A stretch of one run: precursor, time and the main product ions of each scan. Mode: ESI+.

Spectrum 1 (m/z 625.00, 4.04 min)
- intense: 481.2624
- moderate: 482.2666,619.4153
- faint: 84.9599,89.0598,91.0541,97.9693,133.0858,140.0681,146.0610,201.0468,279.0942,321.0952,336.2269,355.2016,459.2802,483.2682,495.2424,496.2466,497.2375,507.3162,620.4184

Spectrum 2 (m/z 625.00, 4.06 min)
- intense: 481.2630
- moderate: 84.9600,482.2661,507.3163
- faint: 89.0597,91.0537,97.9694,133.0865,140.0682,201.0470,279.0944,321.0960,336.2269,355.2026,459.2810,483.2691,495.2418,497.2369,508.3195,619.4160,620.4177

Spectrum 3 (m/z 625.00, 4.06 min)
- intense: 481.2626
- moderate: 84.9601,201.0465,279.0943,336.2267,482.2666,507.3154,619.4156
- faint: 91.0544,96.9620,97.9692,103.0549,120.0822,133.0859,140.0691,146.0603,249.1971,301.0756,321.0956,355.2021,459.2824,483.2689,495.2422,496.2470,497.2378,508.3192,509.2222,620.4193

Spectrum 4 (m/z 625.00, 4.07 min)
- intense: 481.2629,507.3173
- moderate: 84.9601,97.9697,201.0474,279.0948,336.2262,355.2027,482.2661,495.2426,508.3215,619.4166
- faint: 91.0534,96.9614,103.0532,112.1125,120.0814,133.0866,140.0691,146.0611,249.1971,280.0997,301.0778,321.0965,497.2360,565.2867,606.3817,620.4196

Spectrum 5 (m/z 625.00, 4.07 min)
- intense: 84.9601,201.0473,279.0946,336.2258,481.2615,507.3146,619.4151
- moderate: 91.0543,96.9611,97.9693,112.1134,120.0806,140.0679,146.0595,249.1962,293.1402,301.0760,335.1963,355.2020,482.2654,495.2411,508.3193,565.2813,606.3860,620.4185
- faint: 105.0696,115.0547,280.0972

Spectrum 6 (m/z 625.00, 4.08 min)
- intense: 84.9601,201.0467,279.0945,336.2260,507.3158,619.4160
- moderate: 91.0544,96.9617,97.9691,112.1126,114.0924,116.9773,120.0815,140.0682,146.0609,229.1427,249.1961,280.0987,293.1401,301.0761,337.2274,355.2027,481.2622,499.1951,508.3186,565.2838,606.3873,620.4197

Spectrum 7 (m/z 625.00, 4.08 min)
- intense: 84.9602,201.0471,279.0945,336.2261
- moderate: 91.0540,96.9617,97.9698,112.1126,118.0661,120.0820,140.0690,146.0618,301.0762,337.2272,355.2028,481.2621,499.1949,507.3151,565.2817,606.3821,619.4156,620.4204
- faint: 105.0705,114.0923,115.0538,166.0514,230.0776,280.0988

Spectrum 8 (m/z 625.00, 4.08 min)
- intense: 84.9603,279.0934,336.2264
- moderate: 91.0547,96.9619,97.9685,140.0685,146.0604,201.0471,301.0757,337.2289,355.2026,507.3183,565.2843,619.4155
- faint: 105.0703,112.1117,114.0922,115.0543,118.0646,120.0815,166.0510,180.0709,230.0770,280.0962,499.1946,606.3866,620.4111

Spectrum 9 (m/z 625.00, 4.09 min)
- intense: 84.9601,201.0463,279.0940,336.2265,355.2021
- moderate: 91.0548,96.9618,97.9696,118.0658,120.0818,140.0684,146.0603,301.0746,337.2290,565.2839,619.4158
- faint: 100.0772,105.0686,114.0922,115.0553,166.0504,229.1414,230.0795,280.0963,293.1438,356.2066,507.3157,620.4197

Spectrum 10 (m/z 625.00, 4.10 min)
- intense: 84.9601,201.0472,279.0939,296.2016,336.2263,355.2015
- moderate: 91.0543,96.9615,97.9697,103.0546,105.0707,112.1123,118.0653,120.0814,140.0693,146.0604,166.0499,200.0714,293.1439,297.2044,301.0753,337.2295,356.2056,475.3251,489.1789,565.2838,606.3830,619.4160

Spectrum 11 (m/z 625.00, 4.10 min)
- intense: 84.9600,201.0476,279.0948,296.2016,355.2016
- moderate: 91.0543,96.9614,97.9685,105.0704,112.1123,115.0552,118.0662,120.0801,130.0652,140.0685,146.0606,166.0505,229.1418,293.1407,297.2054,301.0785,336.2263,356.2059,475.3244,489.1794,565.2840,606.3859,619.4167

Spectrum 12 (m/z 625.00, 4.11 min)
- intense: 84.9600,279.0948,296.2017,355.2028
- moderate: 91.0546,97.9693,118.0657,120.0809,140.0690,146.0606,166.0507,201.0475,229.1431,297.2036,301.0755,336.2278,356.2052,475.3264,489.1804,565.2842,606.3835,619.4155,620.4182
- faint: 96.9616,105.0692,112.1121,280.0969,471.0915

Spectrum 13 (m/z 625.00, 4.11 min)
- intense: 84.9601,296.2015
- moderate: 91.0541,97.9689,140.0692,201.0470,279.0943,297.2040,355.2021,475.3260,565.2859,619.4146,620.4177
- faint: 96.9603,105.0706,112.1129,115.0553,118.0646,120.0819,146.0603,149.0253,166.0508,229.1398,280.0991,293.1400,301.0767,489.1803,606.3870

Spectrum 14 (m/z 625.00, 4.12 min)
- intense: 84.9599,296.2014
- moderate: 91.0546,97.9686,201.0477,279.0954,297.2049,475.3261,565.2841,619.4161
- faint: 77.0393,96.9617,107.0496,112.1123,115.0545,118.0661,140.0696,149.0237,166.0500,196.1121,229.1421,280.0969,301.0764,355.2018,391.1943,553.2648,606.3835,620.4180

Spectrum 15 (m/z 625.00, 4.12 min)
- intense: 296.2016
- moderate: 84.9601,201.0468,279.0950,297.2048,475.3264,565.2836,619.4160
- faint: 77.0395,91.0546,96.9619,97.9693,112.1133,115.0545,140.0686,149.0232,194.0970,196.1125,229.1433,280.0956,283.1533,293.1400,301.0744,476.3297,510.2272,566.2868,606.3831,620.4174

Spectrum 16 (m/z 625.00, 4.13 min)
- intense: 296.2015
- moderate: 84.9600,201.0473,279.0943,297.2044,475.3264,565.2841,619.4135
- faint: 91.0547,96.9614,97.9689,112.1126,115.0548,140.0684,149.0237,194.0962,196.1126,229.1418,280.0978,281.1783,291.0845,293.1366,301.0757,391.1971,476.3273,566.2883,606.3859,620.4196

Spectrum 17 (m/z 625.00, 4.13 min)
- intense: 296.2016
- moderate: 84.9603,201.0475,279.0944,297.2052,475.3261,565.2844
- faint: 91.0532,96.9618,97.9697,98.9641,112.1129,115.0547,140.0684,149.0239,194.0972,196.1121,277.1062,280.0965,291.0860,301.0771,303.1803,340.2270,391.1971,553.2606,566.2886,606.3852,619.4165

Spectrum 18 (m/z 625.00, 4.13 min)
- intense: 296.2018
- moderate: 84.9600,97.9692,201.0468,279.0942,297.2058,475.3264,565.2851
- faint: 91.0545,96.9621,98.9633,112.1123,115.0542,140.0700,149.0227,196.1123,229.1419,277.1059,280.0979,283.1533,301.0727,303.1786,340.2271,391.1977,553.2638,566.2891,606.3840,619.4131

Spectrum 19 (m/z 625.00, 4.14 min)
- intense: 84.9598,296.2017
- moderate: 91.0546,97.9689,140.0688,201.0471,277.1057,279.0945,297.2048,475.3274,553.2620,565.2841
- faint: 96.9607,112.1128,115.0546,149.0232,196.1116,229.1424,280.0986,291.0861,293.1360,301.0778,303.1782,340.2307,461.2757,476.3262,566.2874,606.3861

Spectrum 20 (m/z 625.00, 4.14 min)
- intense: 84.9605,201.0478,279.0952,296.2016,475.3264,565.2842
- moderate: 91.0547,96.9608,97.9696,112.1136,115.0553,140.0685,149.0242,229.1440,277.1054,280.0971,291.0864,297.2043,301.0783,303.1778,340.2266,461.2745,476.3298,553.2609,566.2897,606.3856
- faint: 77.0396,105.0702

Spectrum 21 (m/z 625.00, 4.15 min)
- intense: 84.9604,201.0470,279.0952,296.2022,475.3268
- moderate: 91.0541,96.9621,97.9693,112.1118,115.0542,140.0688,149.0236,277.1047,280.0982,291.0859,293.1368,301.0768,303.1786,340.2255,461.2726,476.3292,553.2617,565.2841,606.3823
- faint: 105.0693,253.1414,312.1953,539.2662

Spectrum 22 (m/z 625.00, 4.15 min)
- intense: 84.9600,201.0479,279.0948,475.3269
- moderate: 77.0384,91.0542,96.9611,97.9692,105.0707,112.1121,115.0545,140.0684,149.0231,229.1432,277.1043,280.0987,291.0844,293.1359,296.2018,298.1034,301.0762,303.1792,340.2290,461.2719,476.3268,553.2617,565.2825,606.3864

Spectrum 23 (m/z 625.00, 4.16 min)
- intense: 84.9597,201.0470,279.0948,475.3258
- moderate: 91.0547,96.9608,97.9689,107.0496,115.0546,140.0680,149.0240,277.1044,280.0973,291.0845,293.1376,296.2033,301.0759,303.1802,340.2259,476.3308,525.2856,539.2680,606.3854
- faint: 77.0393,105.0703,207.0669,229.1409,311.1847

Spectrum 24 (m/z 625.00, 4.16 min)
- intense: 84.9599,201.0472,279.0950,475.3268,525.2883
- moderate: 77.0391,91.0554,96.9617,97.9690,103.0549,107.0495,112.1129,128.0619,131.0500,140.0679,149.0238,277.1056,280.0972,291.0852,293.1389,298.1044,301.0785,303.1783,340.2275,476.3293,524.2653,539.2678,606.3845

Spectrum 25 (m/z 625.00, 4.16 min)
- intense: 84.9600,201.0477,279.0947,525.2881
- moderate: 91.0541,96.9619,97.9687,98.9624,105.0709,107.0500,112.1130,115.0540,135.0815,140.0691,149.0227,277.1046,280.0981,291.0851,293.1381,298.1039,301.0758,303.1779,312.1978,340.2284,475.3261,526.2947,539.2679
- faint: 189.0905

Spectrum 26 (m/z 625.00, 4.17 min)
- intense: 84.9600,201.0471,279.0941,525.2893
- moderate: 91.0552,97.9693,112.1120,115.0552,140.0691,149.0237,291.0859,298.1055,301.0765,303.1792,340.2286,526.2925,539.2684
- faint: 96.9613,98.9619,133.0862,229.1430,253.1421,277.1068,280.0972,293.1386,312.1964,475.3253,606.3829

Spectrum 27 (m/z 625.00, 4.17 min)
- intense: 84.9602,525.2885
- moderate: 140.0691,201.0465,279.0945,303.1799,526.2927,539.2679
- faint: 91.0548,96.9616,97.9686,100.0760,105.0701,112.1125,115.0553,128.0627,133.0868,149.0240,280.0987,291.0852,293.1380,298.1056,301.0759,312.1945,340.2286,377.2146,475.3279,606.3848

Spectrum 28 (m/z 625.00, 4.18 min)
- intense: 525.2891
- moderate: 84.9599,201.0477,279.0946,526.2928,539.2679
- faint: 91.0549,96.9618,97.9699,105.0711,112.1128,133.0862,140.0693,149.0231,280.0976,291.0857,293.1361,298.1052,301.0767,303.1796,311.1852,340.2285,377.2164,391.1960,527.2964,540.2714,541.2650,620.4008

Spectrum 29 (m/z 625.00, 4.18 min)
- intense: 525.2889
- moderate: 84.9600,201.0472,279.0942,526.2919,539.2682
- faint: 91.0542,96.9613,97.9693,112.1124,115.0537,128.0619,133.0864,140.0687,149.0238,202.0514,229.1426,280.0973,291.0850,293.1375,301.0768,303.1777,340.2286,377.2160,391.1922,503.3067,527.2950,541.2653

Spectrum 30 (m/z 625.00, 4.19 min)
- intense: 525.2892
- moderate: 84.9601,201.0474,279.0952,526.2933
- faint: 91.0538,96.9625,97.9694,112.1132,115.0551,133.0854,140.0686,149.0241,277.1060,280.0973,291.0851,293.1349,301.0767,303.1784,340.2268,377.2153,391.1949,435.2230,503.3079,527.2945,539.2697,541.2643,620.4000

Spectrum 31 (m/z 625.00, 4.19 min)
- intense: 525.2881
- moderate: 84.9601,201.0467,279.0944,526.2912
- faint: 91.0547,96.9617,97.9693,112.1125,115.0547,133.0864,140.0684,149.0245,229.1432,277.1030,291.0837,293.1362,301.0746,303.1780,340.2281,377.2161,391.1953,435.2218,503.3064,527.2933,539.2675,541.2611,620.3970

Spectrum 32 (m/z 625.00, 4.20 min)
- intense: 525.2891
- moderate: 84.9602,201.0468,279.0945,526.2921
- faint: 91.0550,96.9616,97.9689,105.0705,112.1122,115.0551,133.0875,140.0690,149.0237,277.1061,291.0858,293.1379,301.0782,303.1784,311.1827,340.2288,377.2157,391.1969,435.2220,503.3080,527.2954,539.2675,541.2640

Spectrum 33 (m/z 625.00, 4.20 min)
- intense: 525.2895
- moderate: 84.9600,201.0474,279.0954,526.2926
- faint: 91.0538,96.9622,97.9691,112.1126,133.0861,140.0685,149.0246,249.1581,277.1053,291.0853,293.1378,301.0757,303.1795,311.1824,340.2268,377.2154,391.1969,435.2196,503.3070,527.2958,539.2684,541.2640,620.4012

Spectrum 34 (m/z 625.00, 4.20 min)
- intense: 525.2889
- moderate: 84.9602,201.0475,279.0942,526.2927
- faint: 91.0546,96.9617,97.9691,100.0391,133.0865,140.0682,149.0253,229.1424,277.1041,291.0856,293.1353,301.0754,303.1777,311.1839,340.2282,377.2151,391.1943,435.2216,503.3071,527.2940,539.2690,541.2635,620.4016

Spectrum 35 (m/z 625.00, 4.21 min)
- intense: 525.2893
- moderate: 84.9602,201.0472,279.0945,340.2279,526.2926
- faint: 89.0601,91.0553,96.9624,97.9692,112.1139,115.0550,133.0860,140.0692,249.1587,277.1051,293.1378,301.0767,303.1784,311.1843,377.2163,391.1932,435.2210,503.3059,527.2943,539.2683,541.2640,620.3969

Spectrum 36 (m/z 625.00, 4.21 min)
- intense: 525.2889
- moderate: 84.9600,340.2280,526.2919
- faint: 89.0602,91.0540,96.9617,97.9694,112.1122,133.0880,140.0698,201.0478,249.1585,277.1055,279.0946,293.1378,301.0770,303.1776,311.1838,341.2304,377.2154,391.1954,435.2215,503.3065,527.2931,539.2710,541.2623,620.4005

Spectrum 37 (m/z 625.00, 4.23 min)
- intense: 525.2894
- moderate: 84.9602,526.2929
- faint: 89.0606,97.9695,133.0867,177.1132,201.0476,279.0948,303.1787,311.1826,377.2166,391.1962,503.3093,527.2955,539.2695,541.2639,620.4006

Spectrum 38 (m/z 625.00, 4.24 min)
- intense: 525.2892
- moderate: 84.9600,526.2924
- faint: 89.0596,91.0548,96.9618,97.9696,133.0869,140.0686,149.0242,201.0474,249.1585,279.0943,301.0757,311.1863,377.2149,382.1504,391.1939,407.2248,435.2239,475.3257,503.3087,527.2939,539.2687,540.2713,541.2639,620.3999,621.4012

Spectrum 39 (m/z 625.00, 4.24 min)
- intense: 525.2887
- moderate: 84.9602,149.0241,201.0469,279.0950,377.2154,526.2923,539.2688,620.4012
- faint: 91.0545,96.9623,97.9694,105.0711,133.0861,140.0689,249.1121,291.0852,301.0753,303.1794,311.1838,391.1978,407.2261,435.2218,475.3280,527.2948,541.2621,609.3112,621.4039

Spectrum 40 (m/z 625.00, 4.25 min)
- intense: 84.9602,279.0947,525.2891
- moderate: 91.0544,97.9692,121.0291,140.0686,149.0237,201.0469,291.0880,301.0759,303.1788,311.1841,377.2146,391.1947,407.2244,421.2414,435.2207,475.3272,526.2916,539.2693,609.3116,620.4011,621.4053
- faint: 112.1129,115.0551,204.9809,207.0675

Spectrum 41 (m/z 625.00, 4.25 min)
- intense: 84.9601,149.0239,201.0472,279.0951,377.2152,525.2885,620.4000
- moderate: 91.0549,96.9618,97.9695,105.0708,112.1119,121.0288,140.0697,193.0839,204.9816,207.0674,293.1369,301.0767,303.1786,311.1836,391.1953,421.2420,435.2195,475.3276,539.2682,609.3088,621.4039

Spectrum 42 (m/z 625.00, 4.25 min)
- intense: 84.9603,149.0236,201.0473,279.0952,377.2151,620.4005
- moderate: 91.0544,96.9621,97.9691,112.1134,121.0294,140.0687,193.0837,204.9818,207.0665,293.1370,301.0782,303.1770,311.1832,365.1192,391.1935,421.2416,435.2222,475.3274,525.2877,609.3082,621.4033
- faint: 249.1093

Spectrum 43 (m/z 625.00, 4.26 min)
- intense: 84.9600,149.0237
- moderate: 93.9896,97.9688,121.0290,201.0474,204.9810,207.0668,269.0413,279.0944,357.0200,365.1229,377.2148,385.9737,391.1946,421.2427,429.0516,475.3251,609.3099,620.4005
- faint: 91.0545,140.0686,193.0835,220.9539,293.1376,363.0681,435.2200,621.4048

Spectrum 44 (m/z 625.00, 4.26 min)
- intense: 149.0237
- moderate: 84.9602,121.0291,201.0478,204.9815,207.0655,269.0413,279.0945,357.0198,365.1224,377.2154,385.9727,391.1931,429.0500,475.3260,609.3093,620.4006
- faint: 91.0552,93.9888,97.9690,112.1137,220.9543,236.9981,271.0608,301.0751,309.0288,421.2416,621.4016

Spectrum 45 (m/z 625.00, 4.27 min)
- intense: 149.0239,204.9812,365.1208
- moderate: 84.9603,121.0288,201.0474,207.0657,269.0410,279.0945,357.0201,377.2154,385.9721,429.0508,475.3285,609.3113,620.4005
- faint: 93.9893,97.9693,140.0683,150.0272,193.0846,220.9544,236.9984,271.0614,309.0296,366.1276,391.1937,621.4038

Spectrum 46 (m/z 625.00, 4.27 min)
- intense: 149.0238,204.9813,365.1220
- moderate: 84.9601,121.0286,201.0469,207.0659,269.0411,279.0954,357.0192,377.2147,385.9725,429.0498,475.3254,609.3106,620.3995
- faint: 93.9889,97.9695,150.0275,220.9535,271.0607,301.0774,309.0294,352.9983,366.1247,391.1938,413.0724,621.4028

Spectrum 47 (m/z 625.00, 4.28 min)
- intense: 149.0237,204.9808,365.1220
- moderate: 84.9601,121.0286,201.0467,207.0656,269.0405,279.0957,357.0191,366.1255,377.2151,385.9729,429.0500,475.3276,609.3107,620.4005
- faint: 93.9887,97.9698,133.0138,150.0268,220.9538,236.9989,309.0289,352.9974,391.1937,413.0730,621.4038

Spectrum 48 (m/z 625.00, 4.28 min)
- intense: 149.0237,204.9815,365.1214
- moderate: 84.9599,121.0288,201.0474,207.0657,269.0407,279.0951,357.0191,366.1256,385.9726,429.0497,609.3102,620.4000,621.4031
- faint: 93.9889,97.9691,133.0134,150.0276,220.9545,236.9984,309.0289,352.9976,377.2144,391.1940,413.0746,475.3259

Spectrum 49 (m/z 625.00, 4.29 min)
- intense: 149.0238,204.9809,365.1212
- moderate: 84.9601,121.0287,201.0475,207.0654,269.0408,279.0939,357.0194,366.1252,385.9726,429.0495,609.3092,620.3997,621.4034
- faint: 93.9886,133.0143,150.0265,220.9541,236.9990,309.0298,352.9987,377.2153,391.1933,413.0719,475.3262,582.1602

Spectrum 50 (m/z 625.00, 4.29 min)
- intense: 149.0238,204.9815,365.1217
- moderate: 84.9603,121.0286,201.0470,207.0657,269.0410,279.0955,357.0190,366.1264,385.9722,429.0497,609.3102,620.4005
- faint: 93.9890,133.0145,150.0268,220.9545,309.0293,352.9981,377.2152,391.1956,413.0720,475.3276,487.0924,508.3004,621.4041

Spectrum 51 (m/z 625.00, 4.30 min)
- intense: 149.0239,204.9815,365.1214
- moderate: 84.9602,121.0289,201.0473,207.0660,269.0407,279.0944,357.0190,385.9732,429.0489,609.3110,620.3998
- faint: 93.9884,133.0141,150.0270,220.9538,236.9984,309.0284,352.9974,363.0678,366.1245,377.2147,413.0720,487.0938,508.3004,621.4039

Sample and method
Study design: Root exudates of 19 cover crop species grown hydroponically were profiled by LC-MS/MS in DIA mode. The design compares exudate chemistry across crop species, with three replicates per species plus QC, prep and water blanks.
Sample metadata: method: UPLC T3 column, positive mode, Q-TOF DIA; run type: pooled QC
Dataset: CoverCrop RootExudates LCMS/MS DIA
